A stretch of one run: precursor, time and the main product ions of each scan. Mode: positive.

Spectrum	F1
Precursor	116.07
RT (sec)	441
m/z, rel. int.
55.0180, 0.45
55.0544, 0.19
56.0497, 0.05
57.0338, 0.11
58.0655, 0.01
70.0651, 0.35
71.0493, 0.20
72.0806, 0.14
98.0602, 0.53
99.0437, 0.06
116.0710, 1.00

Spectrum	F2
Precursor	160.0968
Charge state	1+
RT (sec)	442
m/z, rel. int.
55.0546, 0.04
56.0497, 0.06
58.0655, 0.07
68.0496, 0.15
69.0334, 0.15
70.0649, 0.19
71.9442, 0.03
72.0810, 0.16
82.0652, 0.04
86.0597, 0.47
96.0809, 0.20
98.0602, 0.60
98.0960, 0.28
100.0754, 1.00
101.0598, 0.17
114.0553, 0.04
114.0911, 0.06
114.1281, 0.31
115.0261, 0.06
118.0859, 0.06
124.0762, 0.07
142.0864, 0.91
144.1571, 0.03
160.0966, 0.58

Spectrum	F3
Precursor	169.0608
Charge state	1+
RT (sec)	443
m/z, rel. int.
54.0342, 0.08
68.0496, 0.04
81.0448, 0.05
84.0443, 0.04
95.0600, 0.19
96.0442, 0.02
96.0684, 0.11
97.0757, 0.17
123.0548, 1.00
125.0706, 0.20
169.0602, 0.20

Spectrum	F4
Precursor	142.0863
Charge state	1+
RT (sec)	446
m/z, rel. int.
56.0499, 0.05
68.0498, 0.77
70.0649, 0.02
72.0804, 0.03
82.0652, 0.03
96.0810, 0.68
100.0754, 0.02
124.0762, 0.02
142.0865, 1.00

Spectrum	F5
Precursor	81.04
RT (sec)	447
m/z, rel. int.
53.0389, 0.02
53.9978, 0.34
54.0343, 1.00

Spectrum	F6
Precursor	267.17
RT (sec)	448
m/z, rel. int.
57.0700, 0.02
84.0810, 0.02
85.0286, 0.40
86.0316, 0.15
91.0543, 0.02
98.9839, 1.00
105.0337, 0.04
106.0371, 0.03
116.9943, 0.04
207.0661, 0.02
208.0700, 0.07

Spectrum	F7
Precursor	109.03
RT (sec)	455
m/z, rel. int.
62.9900, 1.00
65.0059, 0.59
109.0321, 0.40

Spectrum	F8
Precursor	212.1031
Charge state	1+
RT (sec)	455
m/z, rel. int.
56.0499, 0.06
58.0656, 0.05
68.0498, 0.05
70.0651, 0.05
72.0804, 0.04
81.0449, 0.04
83.0602, 0.21
90.0912, 0.04
95.0600, 0.04
96.0684, 0.07
97.0759, 0.05
109.0765, 0.20
112.0758, 0.04
120.0440, 0.05
121.9657, 0.11
123.0111, 0.05
123.0550, 0.06
123.9649, 0.04
124.0869, 1.00
125.0706, 0.12
129.1016, 0.04
130.0502, 0.05
142.0866, 0.04
144.9817, 0.06
153.0668, 0.04
154.0613, 0.04
157.0981, 0.11
166.0975, 0.27
169.0602, 0.28
170.0927, 0.20
171.1136, 0.17
172.0600, 0.08
175.1079, 0.08
194.0936, 0.06
195.0768, 0.15
199.1075, 0.30

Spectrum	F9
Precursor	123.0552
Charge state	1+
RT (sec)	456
m/z, rel. int.
54.0343, 0.24
68.0497, 0.05
95.0600, 0.37
123.0548, 1.00

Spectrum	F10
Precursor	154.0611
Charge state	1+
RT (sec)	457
m/z, rel. int.
52.0185, 0.03
68.0130, 0.50
69.0450, 0.08
80.0491, 0.01
95.0241, 0.63
110.0597, 0.04
110.0717, 0.03
112.0510, 0.31
126.0553, 0.10
136.0499, 0.37
136.0754, 0.04
154.0613, 1.00

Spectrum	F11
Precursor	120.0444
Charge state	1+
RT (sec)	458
m/z, rel. int.
65.0387, 0.66
74.0595, 0.03
92.0496, 1.00
110.0608, 0.03
120.0439, 0.67

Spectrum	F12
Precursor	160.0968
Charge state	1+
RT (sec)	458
m/z, rel. int.
55.0182, 0.02
55.0543, 0.06
56.0500, 0.09
58.0651, 0.07
59.0493, 0.02
68.0497, 0.22
69.0334, 0.03
70.0651, 0.15
72.0805, 0.12
82.0652, 0.04
83.0492, 0.02
86.0597, 0.36
96.0809, 0.22
98.0601, 0.04
98.0960, 0.02
100.0755, 0.78
101.0598, 0.06
114.0913, 0.10
114.1282, 0.32
142.0866, 1.00
160.0965, 0.18

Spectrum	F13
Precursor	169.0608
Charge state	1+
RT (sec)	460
m/z, rel. int.
54.0342, 0.08
56.0498, 0.02
68.0498, 0.04
81.0447, 0.05
84.0444, 0.04
95.0601, 0.18
96.0444, 0.04
96.0683, 0.13
97.0757, 0.23
123.0548, 1.00
125.0705, 0.25
169.0602, 0.22

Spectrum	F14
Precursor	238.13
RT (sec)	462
m/z, rel. int.
57.0339, 0.02
64.9275, 0.46
117.0547, 0.15
140.0463, 0.03
173.8677, 0.05
187.8837, 0.02
191.8783, 1.00
196.8851, 0.02
197.0664, 0.06
214.8947, 0.53

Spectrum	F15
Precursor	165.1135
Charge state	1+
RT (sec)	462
m/z, rel. int.
55.0546, 0.09
59.0494, 0.18
65.0058, 0.02
66.0340, 0.35
83.0492, 0.17
83.0599, 0.09
84.0444, 0.11
85.0524, 0.12
96.0684, 0.03
101.0598, 0.05
107.0603, 1.00
119.0608, 0.04
124.0395, 0.03
124.0866, 0.57
148.0425, 0.03
148.0867, 0.63
165.1130, 0.39

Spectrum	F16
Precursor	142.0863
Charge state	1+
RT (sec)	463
m/z, rel. int.
56.0498, 0.04
68.0497, 0.75
82.0652, 0.02
86.0596, 0.02
96.0809, 0.67
114.0552, 0.03
142.0865, 1.00

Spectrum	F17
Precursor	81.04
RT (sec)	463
m/z, rel. int.
53.9978, 0.40
54.0343, 1.00

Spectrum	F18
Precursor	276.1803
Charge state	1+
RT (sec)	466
m/z, rel. int.
60.0812, 0.06
73.0645, 1.00
84.0810, 0.17
85.0287, 0.11
126.0916, 0.12
185.0813, 0.04
231.1334, 0.02
276.1820, 0.52

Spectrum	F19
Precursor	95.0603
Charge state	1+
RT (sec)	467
m/z, rel. int.
53.9977, 1.00
54.0343, 0.80
67.0294, 0.02
68.0497, 0.19
95.0600, 0.87

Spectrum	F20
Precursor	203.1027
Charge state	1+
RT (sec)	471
m/z, rel. int.
56.0498, 0.35
57.0337, 0.32
59.0606, 0.12
61.0289, 0.04
68.9987, 0.02
70.0655, 0.06
72.0445, 0.05
74.0602, 0.03
83.0600, 0.04
84.0445, 1.00
86.0597, 0.05
88.0393, 0.15
91.0618, 0.03
97.0758, 0.04
98.0600, 0.45
101.0714, 0.07
105.0662, 0.05
112.0759, 0.04
114.0554, 0.05
115.0866, 0.21
117.0546, 0.83
127.0289, 0.04
129.0558, 0.04
129.0656, 0.12
129.1031, 0.14
130.0500, 0.29
140.0714, 0.16
143.0814, 0.13
144.0653, 0.16
147.0770, 0.04
157.0975, 0.22
158.0815, 0.40
161.0927, 0.36
175.1078, 0.05
185.0912, 0.05
196.9299, 0.03

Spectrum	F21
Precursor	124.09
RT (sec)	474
m/z, rel. int.
68.0498, 0.06
83.0607, 0.10
96.0442, 1.00
109.0526, 0.03
124.0867, 0.43

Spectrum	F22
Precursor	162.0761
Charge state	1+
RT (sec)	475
m/z, rel. int.
56.0498, 0.06
68.0496, 0.03
70.0288, 0.24
71.0128, 0.04
72.0446, 0.43
74.0595, 0.04
80.0131, 0.24
87.1197, 0.03
98.0233, 0.74
98.0601, 0.04
116.0165, 0.04
116.0709, 0.53
126.0553, 1.00
140.1200, 0.03
144.0652, 0.32
162.0747, 0.06

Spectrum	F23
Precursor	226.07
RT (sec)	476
m/z, rel. int.
55.0183, 0.04
65.0387, 0.06
67.0544, 0.05
79.0178, 0.03
80.0213, 0.02
108.0209, 0.10
125.0228, 0.03
126.0271, 0.05
141.0544, 0.03
150.1019, 0.14
151.0394, 1.00
185.0642, 0.06

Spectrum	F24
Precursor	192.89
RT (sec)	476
m/z, rel. int.
59.0495, 1.00
93.0836, 0.02
110.0346, 0.03
117.0907, 0.04
151.0625, 0.12
152.0659, 0.28

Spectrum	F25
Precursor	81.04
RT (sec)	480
m/z, rel. int.
53.9978, 0.40
54.0343, 1.00

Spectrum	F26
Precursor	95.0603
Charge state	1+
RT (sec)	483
m/z, rel. int.
53.9978, 1.00
54.0343, 0.68
68.0497, 0.14
95.0601, 0.65

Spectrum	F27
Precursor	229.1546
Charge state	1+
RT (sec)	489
m/z, rel. int.
58.0653, 0.09
59.0730, 0.01
60.0811, 0.05
68.0496, 0.02
70.0651, 0.62
96.0810, 0.07
114.0553, 0.04
114.0910, 0.03
124.0762, 0.02
142.0866, 0.26
229.1533, 1.00

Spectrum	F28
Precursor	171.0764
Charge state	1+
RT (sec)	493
m/z, rel. int.
56.0497, 0.02
68.0496, 0.03
81.0448, 0.14
95.0602, 0.30
96.0685, 0.92
97.0758, 0.30
125.0707, 0.89
125.1077, 0.10
171.0774, 1.00

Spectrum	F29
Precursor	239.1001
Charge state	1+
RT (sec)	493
m/z, rel. int.
56.0231, 0.01
64.9273, 0.06
80.0022, 0.01
151.0836, 0.15
152.0676, 0.05
191.8782, 0.14
192.8832, 0.02
193.1324, 0.02
197.0896, 0.02
214.8948, 0.04
215.8993, 0.05
221.0911, 0.01
239.0992, 1.00

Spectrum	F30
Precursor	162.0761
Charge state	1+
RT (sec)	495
m/z, rel. int.
71.0129, 0.06
72.0445, 0.64
74.0602, 0.12
89.0229, 0.05
103.0387, 0.07
116.0711, 1.00
120.0665, 0.08
144.0653, 0.07
162.0767, 0.07

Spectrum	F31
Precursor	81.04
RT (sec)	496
m/z, rel. int.
53.9977, 0.39
54.0343, 1.00

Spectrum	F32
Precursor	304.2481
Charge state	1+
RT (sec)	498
m/z, rel. int.
53.0026, 0.06
55.0547, 0.14
69.0699, 0.83
70.0649, 0.04
83.0858, 0.03
85.0285, 0.03
111.1174, 1.00
199.1683, 0.12

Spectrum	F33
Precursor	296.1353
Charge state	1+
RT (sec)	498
m/z, rel. int.
60.0809, 0.03
85.0286, 0.28
94.0398, 0.02
107.0489, 0.08
110.0348, 0.05
119.0350, 0.04
137.0456, 1.00
167.0271, 0.05
237.0748, 0.02
251.0787, 0.03

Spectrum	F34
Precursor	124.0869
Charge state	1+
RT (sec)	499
m/z, rel. int.
66.0340, 0.03
70.9879, 0.02
79.0544, 0.02
79.9859, 0.02
80.0498, 0.10
81.0571, 0.03
83.0607, 0.19
96.0443, 0.05
96.0809, 0.02
107.0604, 0.03
124.0867, 1.00

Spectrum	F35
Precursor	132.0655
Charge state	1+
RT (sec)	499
m/z, rel. int.
55.0179, 0.20
56.0096, 0.02
60.0447, 0.04
70.0650, 0.32
72.0446, 1.00
72.0804, 0.17
72.9673, 0.02
86.0596, 0.05
88.0754, 0.56
90.0548, 0.55
114.0554, 0.77
114.0911, 0.17
122.9060, 0.03

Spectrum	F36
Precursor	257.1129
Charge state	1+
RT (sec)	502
m/z, rel. int.
53.0390, 0.11
54.0342, 0.02
55.0179, 0.02
56.0497, 0.02
69.0334, 0.03
80.0492, 0.24
81.0571, 0.03
82.0654, 0.16
96.0442, 0.03
108.0443, 0.66
109.0528, 0.05
121.0280, 0.03
125.0706, 0.36
126.0782, 0.03
149.0228, 0.07
212.0962, 0.07
240.0874, 0.24
257.1134, 1.00

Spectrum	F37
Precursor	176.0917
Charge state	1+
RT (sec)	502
m/z, rel. int.
55.0182, 0.03
56.0497, 0.10
57.0336, 0.02
62.9293, 0.03
70.0650, 0.87
71.0492, 1.00
74.0602, 0.16
84.0444, 0.03
86.0596, 0.04
88.0753, 0.36
98.0601, 0.22
99.0437, 0.03
112.0757, 0.04
112.1117, 0.07
116.0710, 0.18
117.0546, 0.03
121.9667, 0.03
130.0656, 0.07
130.0866, 0.76
130.1233, 0.72
134.0813, 0.29
158.0815, 0.17
176.0920, 0.10

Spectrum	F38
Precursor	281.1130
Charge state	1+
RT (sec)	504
m/z, rel. int.
53.0389, 0.06
56.0497, 0.06
79.0538, 0.06
83.0601, 0.09
84.0444, 0.96
95.0495, 0.02
101.0704, 0.02
107.0488, 0.79
129.0653, 0.11
130.0501, 1.00
147.0768, 0.13
152.0712, 0.11

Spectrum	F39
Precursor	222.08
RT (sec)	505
m/z, rel. int.
62.9294, 0.22
64.9275, 0.22
70.0649, 0.05
77.0051, 0.03
86.0597, 1.00
87.0441, 0.03
158.0813, 0.05
171.8718, 0.02
180.8701, 0.02
189.8821, 0.92
198.8808, 0.48
212.8975, 0.21

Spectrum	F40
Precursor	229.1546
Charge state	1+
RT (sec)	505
m/z, rel. int.
58.0652, 0.11
59.0730, 0.02
60.0811, 0.07
68.0496, 0.02
70.0651, 0.64
96.0810, 0.08
114.0552, 0.03
114.0911, 0.02
142.0867, 0.28
229.1533, 1.00

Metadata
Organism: Homo sapiens
Mass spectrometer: Q Exactive
This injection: material: urine; smoking: NonSmoker; method: pHILIC, Q Exactive, positive mode MS/MS; clinical group: resistant hypertension patients; extract: chloroform/methanol/water (1:3:1)
Project: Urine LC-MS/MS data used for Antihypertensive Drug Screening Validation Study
